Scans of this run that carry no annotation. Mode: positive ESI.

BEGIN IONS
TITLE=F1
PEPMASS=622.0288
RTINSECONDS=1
289.943 1
331.955 1
351.959 1
353.955 1
373.963 1
393.970 2
413.976 2
415.971 2
455.988 2
457.983 1
475.993 3
477.989 4
540.006 12
541.009 1
558.018 4
559.018 1
622.029 100
END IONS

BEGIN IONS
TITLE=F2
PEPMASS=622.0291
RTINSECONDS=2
289.942 1
331.954 2
351.959 1
353.955 1
393.971 3
413.976 2
415.972 2
455.986 3
457.984 1
475.994 3
477.989 5
478.988 1
540.006 12
541.008 2
558.016 4
559.021 1
622.029 100
END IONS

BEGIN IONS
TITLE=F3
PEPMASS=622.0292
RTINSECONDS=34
289.943 1
331.954 1
351.960 1
393.970 2
413.976 2
415.970 2
455.986 2
457.982 1
475.992 3
477.990 5
478.989 1
540.006 12
541.008 1
558.016 4
559.022 1
622.029 100
END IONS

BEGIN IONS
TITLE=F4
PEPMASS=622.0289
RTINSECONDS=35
289.943 1
331.953 1
351.959 1
353.954 1
393.970 3
395.966 1
413.978 2
415.973 2
455.987 2
457.980 1
475.993 3
477.990 4
478.985 1
540.006 12
541.008 1
558.017 4
559.019 1
622.029 100
END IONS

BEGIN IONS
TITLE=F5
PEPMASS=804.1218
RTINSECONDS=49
183.098 100
184.104 10
494.933 6
622.025 5
644.010 14
END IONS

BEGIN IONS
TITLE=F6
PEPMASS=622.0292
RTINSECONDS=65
289.942 1
331.954 2
351.959 1
353.956 1
373.962 1
393.972 3
395.967 1
413.975 2
415.973 2
455.989 2
457.984 1
475.994 3
477.989 4
478.988 1
540.006 12
541.007 2
558.016 5
559.019 1
622.029 100
END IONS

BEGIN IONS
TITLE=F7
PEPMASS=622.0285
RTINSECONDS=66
269.937 1
289.942 1
331.953 1
351.960 1
353.953 1
373.965 1
393.971 3
395.965 1
413.976 2
415.971 2
455.986 2
457.986 1
475.993 3
477.989 5
478.987 1
540.006 12
541.009 1
558.016 4
559.018 1
622.028 100
END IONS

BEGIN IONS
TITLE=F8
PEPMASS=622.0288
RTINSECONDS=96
289.943 1
290.926 1
291.939 1
331.954 1
333.947 1
351.958 1
353.955 1
393.970 2
395.967 1
413.976 2
415.972 2
455.988 2
457.984 1
475.994 3
477.989 5
478.991 1
540.006 12
541.006 2
558.017 4
559.021 1
622.029 100
END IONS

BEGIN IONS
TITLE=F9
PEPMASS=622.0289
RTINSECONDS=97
289.943 1
331.951 1
351.958 1
353.954 1
393.970 2
413.976 2
415.972 2
455.987 2
457.984 1
475.994 3
477.989 4
478.987 1
540.006 12
541.010 2
558.016 4
559.021 1
622.029 100
END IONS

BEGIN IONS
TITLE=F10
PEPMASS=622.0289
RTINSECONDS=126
287.947 1
289.942 1
331.953 1
351.959 1
353.958 1
393.970 2
413.974 2
415.970 2
455.987 2
457.982 1
475.995 3
477.989 4
540.005 11
541.008 1
558.016 4
622.029 100
END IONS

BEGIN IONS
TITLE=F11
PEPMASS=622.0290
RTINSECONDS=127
289.943 1
291.939 1
331.953 1
351.961 1
353.956 1
393.970 2
395.968 1
413.977 2
415.971 2
455.987 2
457.982 1
475.994 3
477.989 5
478.988 1
540.006 11
541.009 2
558.017 4
622.029 100
END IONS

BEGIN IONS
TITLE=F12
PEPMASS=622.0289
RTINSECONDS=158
289.942 1
331.953 1
333.948 1
351.960 1
353.955 1
393.971 2
413.977 2
415.970 2
455.986 2
457.984 1
475.992 2
477.989 5
478.987 1
540.006 12
541.011 2
558.017 4
622.029 100
END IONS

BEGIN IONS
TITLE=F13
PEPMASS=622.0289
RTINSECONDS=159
289.942 1
291.937 1
331.954 1
351.958 1
353.955 1
393.970 2
395.966 1
413.977 2
415.973 2
455.987 2
457.983 1
475.993 3
477.989 5
478.985 1
540.005 12
541.009 1
558.018 4
622.029 100
END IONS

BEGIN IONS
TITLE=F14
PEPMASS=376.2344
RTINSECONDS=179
99.092 2
119.052 2
121.065 3
126.065 2
152.081 7
154.100 2
156.073 5
170.091 4
178.097 6
188.107 7
218.092 8
246.123 4
247.126 2
262.118 6
272.140 5
274.154 3
290.150 100
291.153 15
292.157 2
376.234 50
END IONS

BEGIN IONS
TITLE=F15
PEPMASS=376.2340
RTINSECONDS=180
93.069 1
99.056 2
121.065 4
124.051 2
126.066 1
127.121 2
138.066 2
142.061 1
152.082 7
153.085 2
154.096 1
156.076 5
170.093 8
178.098 7
182.091 1
188.107 7
190.114 1
196.106 2
218.092 9
219.094 1
246.119 4
262.120 6
263.118 1
272.139 5
290.150 100
291.153 16
292.155 3
376.234 57
END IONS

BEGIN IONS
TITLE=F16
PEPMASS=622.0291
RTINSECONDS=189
289.943 1
331.955 1
351.960 1
353.956 1
393.971 3
395.968 1
413.976 2
415.971 2
455.988 2
457.983 1
475.993 3
477.989 5
540.006 12
541.007 2
558.017 4
559.020 1
622.029 100
END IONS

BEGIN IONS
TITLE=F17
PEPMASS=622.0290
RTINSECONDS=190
289.941 1
290.927 1
291.938 1
329.957 1
331.954 2
351.961 1
353.955 1
373.965 1
393.971 3
395.965 1
413.977 2
415.972 2
455.987 2
457.982 1
475.994 3
477.989 5
478.990 1
540.006 12
541.009 1
558.017 4
559.021 1
622.029 100
END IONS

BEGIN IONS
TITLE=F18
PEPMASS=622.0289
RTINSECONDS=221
289.942 1
290.928 1
331.953 1
351.960 1
353.955 1
393.970 3
395.967 1
413.977 2
415.972 2
455.987 2
457.984 1
475.994 3
477.989 4
478.984 1
540.005 11
541.010 2
558.016 4
559.019 1
622.029 100
END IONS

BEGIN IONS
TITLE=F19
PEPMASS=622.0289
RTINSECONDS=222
289.942 1
331.954 1
351.958 1
353.955 1
393.970 2
413.978 2
415.972 2
455.987 2
457.982 1
475.993 3
477.989 5
478.987 1
540.005 12
541.008 2
558.016 4
622.029 100
END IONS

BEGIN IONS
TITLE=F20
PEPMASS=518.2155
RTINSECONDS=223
178.099 6
182.093 9
197.117 5
204.102 11
234.082 6
253.113 4
288.135 6
306.145 100
307.147 14
308.158 7
518.215 75
END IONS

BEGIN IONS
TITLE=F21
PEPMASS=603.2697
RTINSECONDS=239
209.048 1
227.059 13
228.061 2
245.069 45
246.072 5
263.079 83
264.083 8
265.085 1
267.072 1
281.092 5
415.164 100
416.168 23
417.168 4
419.156 1
433.175 5
END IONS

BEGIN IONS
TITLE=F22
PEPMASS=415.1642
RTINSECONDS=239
153.021 4
171.033 6
189.043 6
209.047 10
209.113 2
227.059 38
228.061 6
245.069 100
246.072 10
263.080 92
264.082 8
267.074 2
281.090 7
415.163 5
END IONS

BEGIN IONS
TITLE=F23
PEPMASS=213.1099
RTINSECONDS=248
105.034 100
106.038 17
149.060 51
150.063 7
151.065 5
END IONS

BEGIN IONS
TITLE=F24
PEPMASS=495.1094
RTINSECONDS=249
160.990 8
163.028 4
179.001 23
180.003 1
181.038 2
197.012 40
198.015 3
215.022 45
216.025 3
223.034 2
233.034 5
249.042 15
267.053 68
268.057 6
283.152 3
285.020 10
285.064 100
286.025 3
286.068 11
287.017 3
287.070 3
303.030 42
304.036 6
305.027 16
306.032 2
311.079 2
321.044 1
459.135 1
END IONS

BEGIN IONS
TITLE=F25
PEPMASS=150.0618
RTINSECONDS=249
77.039 5
81.035 4
95.050 10
105.034 100
106.037 11
150.063 2
END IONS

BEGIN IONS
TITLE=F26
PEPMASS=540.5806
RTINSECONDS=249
105.033 42
145.017 7
149.059 7
160.997 4
163.028 5
179.000 6
181.037 10
197.013 17
207.053 5
215.022 10
225.068 6
230.070 100
231.074 8
249.042 4
267.053 26
268.057 5
285.064 32
286.067 5
355.105 11
356.108 6
371.078 4
389.088 7
END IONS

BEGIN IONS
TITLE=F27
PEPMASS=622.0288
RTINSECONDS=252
269.937 1
287.947 1
289.942 1
329.957 1
331.953 1
351.960 1
353.956 1
373.962 1
393.969 3
413.979 2
415.972 2
455.987 2
457.985 1
475.992 3
477.989 5
478.984 1
540.006 12
541.008 1
558.017 4
622.029 100
END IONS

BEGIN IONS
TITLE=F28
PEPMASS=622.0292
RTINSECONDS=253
287.946 1
289.943 1
331.954 1
351.959 1
353.955 1
373.965 1
391.974 1
393.970 3
413.976 2
415.972 2
455.986 2
457.982 1
475.994 3
477.989 5
478.990 1
540.005 12
541.010 1
558.017 4
559.017 1
622.029 100
END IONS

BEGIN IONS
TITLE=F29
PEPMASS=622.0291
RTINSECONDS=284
269.936 1
287.947 1
289.942 1
331.953 1
351.960 1
353.956 1
393.970 3
413.978 2
415.972 2
455.988 3
457.984 1
475.993 3
477.988 5
478.988 1
540.006 12
541.009 2
558.016 4
559.017 1
622.029 100
END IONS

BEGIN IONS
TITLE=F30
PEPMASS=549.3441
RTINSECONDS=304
179.003 2
197.010 6
215.022 5
261.106 2
277.077 1
285.157 2
295.087 10
299.175 61
300.183 100
301.186 21
302.191 2
313.095 11
314.100 2
331.062 8
333.063 2
399.109 2
424.258 15
425.266 18
426.270 5
515.194 2
547.328 3
549.343 22
END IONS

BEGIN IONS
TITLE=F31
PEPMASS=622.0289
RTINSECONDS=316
287.947 1
289.943 1
331.953 1
351.960 1
353.955 1
393.970 2
395.968 1
413.977 2
415.971 2
455.987 2
457.982 1
475.994 3
477.989 5
478.989 1
540.006 12
541.007 1
558.016 4
559.019 1
622.029 100
END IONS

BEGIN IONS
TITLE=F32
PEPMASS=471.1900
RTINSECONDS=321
83.061 2
126.067 1
140.081 3
153.090 1
154.098 5
180.112 7
181.119 3
245.066 1
246.124 22
247.126 4
263.080 2
274.155 100
275.157 17
276.159 2
301.095 2
END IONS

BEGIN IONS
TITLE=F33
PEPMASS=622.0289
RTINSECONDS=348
289.942 1
291.938 1
329.958 1
331.953 2
351.960 1
353.953 1
373.966 1
393.970 3
413.976 2
415.973 2
455.987 2
457.982 1
475.993 3
477.989 4
478.986 1
540.006 12
541.008 2
558.016 4
559.019 1
622.029 100
END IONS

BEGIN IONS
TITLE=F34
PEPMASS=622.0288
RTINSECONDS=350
287.947 1
289.944 1
290.927 1
329.957 1
331.955 1
351.961 1
353.955 1
373.965 1
393.971 3
413.976 2
415.973 2
455.987 2
457.984 1
475.993 3
477.989 5
478.990 1
540.006 12
541.009 1
558.016 5
622.029 100
END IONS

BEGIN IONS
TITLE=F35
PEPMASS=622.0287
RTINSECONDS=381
289.941 1
331.953 1
351.959 1
393.969 2
413.976 2
415.972 1
455.985 2
457.983 1
475.994 3
477.989 4
478.990 1
540.005 11
541.007 1
558.016 4
559.017 1
622.029 100
END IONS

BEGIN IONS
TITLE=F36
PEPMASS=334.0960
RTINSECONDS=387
105.033 56
106.036 4
149.059 100
150.063 10
151.065 1
160.991 7
165.993 1
179.001 16
197.012 24
198.015 2
215.022 29
216.026 3
233.032 1
249.045 2
267.054 3
285.065 5
END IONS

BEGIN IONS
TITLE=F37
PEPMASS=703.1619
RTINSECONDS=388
105.033 1
149.059 23
150.061 2
160.991 1
179.001 2
197.011 3
215.021 4
267.053 3
285.064 6
371.083 3
389.047 20
390.050 4
391.045 6
392.044 1
407.057 100
408.060 20
409.054 32
410.058 5
411.053 2
425.065 2
END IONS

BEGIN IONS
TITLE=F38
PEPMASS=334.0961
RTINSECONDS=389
105.033 56
106.037 3
149.059 100
150.063 9
160.991 7
179.002 16
180.004 1
184.005 1
197.012 21
198.015 2
215.022 29
216.025 2
233.034 1
267.053 3
285.064 3
END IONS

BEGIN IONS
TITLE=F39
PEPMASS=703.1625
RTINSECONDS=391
149.061 5
160.991 3
197.013 3
215.023 3
216.031 2
267.055 5
285.067 6
337.102 4
371.085 3
389.049 19
390.052 4
391.048 4
392.054 2
407.057 100
408.057 22
409.054 24
410.060 6
425.065 3
END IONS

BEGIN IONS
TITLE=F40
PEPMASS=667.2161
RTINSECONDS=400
229.077 4
233.075 10
243.089 7
247.086 11
261.101 9
337.105 100
337.233 28
338.107 17
338.237 6
339.249 14
340.254 4
353.095 10
355.212 8
371.206 12
373.226 23
374.228 6
391.236 12
392.242 3
622.026 3
665.363 4
END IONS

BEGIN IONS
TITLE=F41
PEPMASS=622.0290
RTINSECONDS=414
289.943 1
331.954 1
351.959 1
353.955 1
373.963 1
393.972 2
395.966 1
413.979 2
415.973 2
455.987 2
457.983 1
475.994 3
477.988 4
478.983 1
540.006 11
541.008 2
558.015 4
559.019 1
622.029 100
END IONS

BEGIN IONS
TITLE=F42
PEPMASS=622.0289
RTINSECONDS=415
287.946 1
289.944 1
291.938 1
331.954 2
351.961 1
353.954 1
373.965 1
393.971 3
395.966 1
413.978 2
415.972 2
455.988 2
457.986 1
475.993 3
477.989 5
478.991 1
540.006 12
541.007 1
558.017 4
559.015 1
622.029 100
END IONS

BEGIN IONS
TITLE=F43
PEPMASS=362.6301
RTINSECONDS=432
105.034 100
106.037 12
160.991 8
161.991 1
163.075 64
164.077 12
165.081 2
179.003 14
197.012 22
198.015 2
215.023 26
216.027 3
233.031 2
237.046 1
240.089 1
243.103 5
255.053 3
295.086 3
313.089 1
319.051 3
341.071 3
359.082 1
END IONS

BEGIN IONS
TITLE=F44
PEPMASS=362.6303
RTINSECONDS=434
95.049 1
105.034 100
106.036 9
160.991 7
163.075 53
164.079 5
179.001 9
197.012 19
198.013 1
215.023 22
216.025 1
243.101 3
359.083 1
END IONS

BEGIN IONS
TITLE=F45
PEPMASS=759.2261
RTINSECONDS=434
105.033 3
163.074 10
164.079 4
197.015 3
215.021 6
313.052 4
319.051 2
341.075 2
359.085 1
365.136 5
381.102 13
382.103 2
399.112 40
400.116 6
401.114 2
417.078 29
418.083 6
419.077 8
421.235 2
435.089 100
436.095 19
437.087 30
438.089 5
439.083 2
479.070 1
END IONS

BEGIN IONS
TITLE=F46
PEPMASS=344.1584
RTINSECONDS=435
105.034 100
106.037 9
163.075 93
164.079 12
END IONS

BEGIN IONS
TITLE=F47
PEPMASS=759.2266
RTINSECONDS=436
105.034 3
163.076 8
197.012 4
215.024 3
295.091 2
301.040 2
313.055 3
315.050 2
319.051 5
321.145 4
365.138 5
381.104 14
382.107 3
399.113 45
400.114 10
401.118 2
417.078 19
418.084 4
419.078 6
419.187 3
421.234 37
422.236 4
435.089 100
436.095 27
437.087 31
438.092 4
453.098 2
479.080 2
END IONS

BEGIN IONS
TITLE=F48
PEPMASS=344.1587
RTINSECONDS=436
105.034 100
106.037 9
163.075 85
164.079 11
END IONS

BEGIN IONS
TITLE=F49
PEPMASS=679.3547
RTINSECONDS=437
163.076 4
319.195 7
335.221 4
337.106 13
337.206 45
338.110 4
338.211 8
353.190 2
355.218 14
356.219 5
365.138 100
366.140 14
367.138 3
399.119 4
538.524 2
557.312 2
661.351 5
662.349 4
679.353 28
END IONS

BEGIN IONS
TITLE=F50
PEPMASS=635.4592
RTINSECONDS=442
291.234 3
319.197 20
321.247 4
335.124 7
337.106 13
337.206 100
338.113 6
338.209 19
355.219 29
356.214 6
365.138 5
373.227 9
633.423 7
END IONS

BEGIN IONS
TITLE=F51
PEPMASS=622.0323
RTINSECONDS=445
269.936 1
287.949 1
289.944 1
321.241 2
322.245 1
331.955 1
351.961 1
353.958 1
393.972 2
413.978 2
415.974 2
455.988 2
457.988 1
475.996 3
477.992 4
478.990 1
540.009 12
541.012 1
558.020 5
622.032 100
END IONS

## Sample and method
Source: Homo sapiens
Instrument: maXis
Study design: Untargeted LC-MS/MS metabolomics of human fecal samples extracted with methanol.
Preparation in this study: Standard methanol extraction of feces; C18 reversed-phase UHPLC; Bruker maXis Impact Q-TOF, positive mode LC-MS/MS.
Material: feces
Method: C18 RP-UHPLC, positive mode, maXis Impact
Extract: methanol
Title: DDW fecal samples
Accession: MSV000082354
